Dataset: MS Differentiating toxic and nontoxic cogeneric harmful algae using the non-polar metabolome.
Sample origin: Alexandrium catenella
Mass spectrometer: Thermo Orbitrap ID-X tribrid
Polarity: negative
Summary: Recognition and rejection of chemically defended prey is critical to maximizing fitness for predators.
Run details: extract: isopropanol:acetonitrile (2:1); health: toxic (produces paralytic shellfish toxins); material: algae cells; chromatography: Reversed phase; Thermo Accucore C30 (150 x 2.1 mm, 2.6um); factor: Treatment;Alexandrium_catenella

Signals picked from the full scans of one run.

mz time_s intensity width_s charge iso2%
689.488 246 3.9e5 4 1 -
700.477 246 2.8e5 8 1 -
579.535 246 2.7e5 6 1 -
1015.529 246 2.4e5 4 1 34
882.559 246 2.3e5 4 1 -
1610.018 246 1.6e5 4 1 -
970.527 246 1.6e5 9 - -
1593.111 246 1.1e5 4 1 82
1048.505 246 9.8e4 4 - -
731.489 246 6.2e5 4 1 8
1381.006 246 3.7e5 4 1 42
667.526 246 2.9e5 4 1 -
495.454 246 2.8e5 4 1 -
929.490 246 1.8e5 5 - -
201.802 246 1.5e5 4 - -
964.606 246 1.4e5 12 - -
701.500 246 1.3e5 3 - -
160.842 246 1.2e5 3 - -
949.534 246 1.0e5 3 - -
658.486 246 9.7e4 3 - -
674.476 247 5.9e5 5 1 -
767.532 247 5.4e5 5 1 -
971.503 247 4.9e5 4 1 21
168.836 247 2.6e5 4 - -
774.500 247 2.5e5 4 - -
797.526 247 1.9e5 5 - -
651.532 247 1.9e5 4 1 -
1448.033 247 1.4e5 4 1 47
873.537 247 1.2e5 3 - -
649.480 247 1.2e5 6 - -
1014.517 247 1.2e5 2 - -
1009.591 247 9.8e4 3 - -
527.412 247 9.7e4 3 - -
162.839 247 9.7e4 3 - -
367.003 247 9.6e4 6 - -
759.518 247 4.8e5 4 1 -
170.833 247 3.6e5 4 - -
172.830 247 2.5e5 4 - -
995.632 247 1.4e5 4 1 -
1250.955 247 1.3e5 3 1 -
935.554 247 1.3e5 7 1 -
172.832 247 1.2e5 3 - -
351.008 247 1.1e5 13 - -
1151.956 248 2.3e5 3 1 -
600.440 248 1.6e5 4 1 -
721.460 248 1.4e5 4 - -
893.545 248 1.4e5 8 1 -
722.464 248 1.2e5 3 - -
200.859 248 1.2e5 4 - -
174.829 248 1.1e5 2 - -
845.467 248 1.1e5 6 1 -
811.514 248 1.0e5 3 - -
418.996 248 1.0e5 2 - -
1571.054 248 3.7e5 3 1 56
746.467 248 2.3e5 7 - -
991.581 248 1.8e5 5 1 -
1342.004 248 1.6e5 4 1 -
1059.592 248 1.6e5 3 1 -
880.550 248 1.1e5 4 - -
814.506 248 1.1e5 6 - -
619.019 248 9.6e4 22 - -
1230.982 249 2.0e5 3 1 -
999.534 250 1.5e5 7 - -
1597.071 250 1.2e5 4 1 -
817.548 250 1.1e5 6 1 -
678.456 250 1.0e5 4 - -
911.482 250 1.0e5 6 1 -
1600.078 250 4.9e5 4 1 42
812.509 250 3.6e5 4 1 -
776.532 250 3.4e5 5 1 -
936.515 250 3.3e5 4 1 -
1125.714 250 2.6e5 4 1 -
632.450 250 1.0e5 3 - -
728.507 251 2.9e5 6 1 -
862.563 251 1.6e5 6 - -
273.017 251 1.3e5 14 - -
353.004 251 1.0e5 37 - -
451.039 251 9.8e4 19 - -
1588.113 252 9.9e4 3 - -
838.569 253 5.8e5 5 1 15
961.611 253 5.2e5 5 1 -
861.560 253 3.1e5 6 - -
665.511 253 1.4e5 9 1 -
838.550 253 1.0e5 4 - -
800.545 253 4.3e5 4 1 31
764.568 253 3.6e5 3 1 -
924.552 253 1.7e5 4 1 -
714.544 253 9.7e4 4 2 -
551.033 253 9.4e4 68 - -
724.573 254 4.7e5 5 1 11
792.561 254 2.3e5 3 1 -
946.549 254 1.5e5 5 1 -
1178.831 254 1.3e5 4 1 -
907.560 254 1.1e5 4 - -
906.556 254 1.0e5 4 - -
771.527 254 1.0e5 5 - -
369.035 254 9.7e4 25 - -
620.489 254 5.6e5 3 1 -
908.611 254 2.3e5 4 1 -
495.454 254 2.2e5 4 1 -
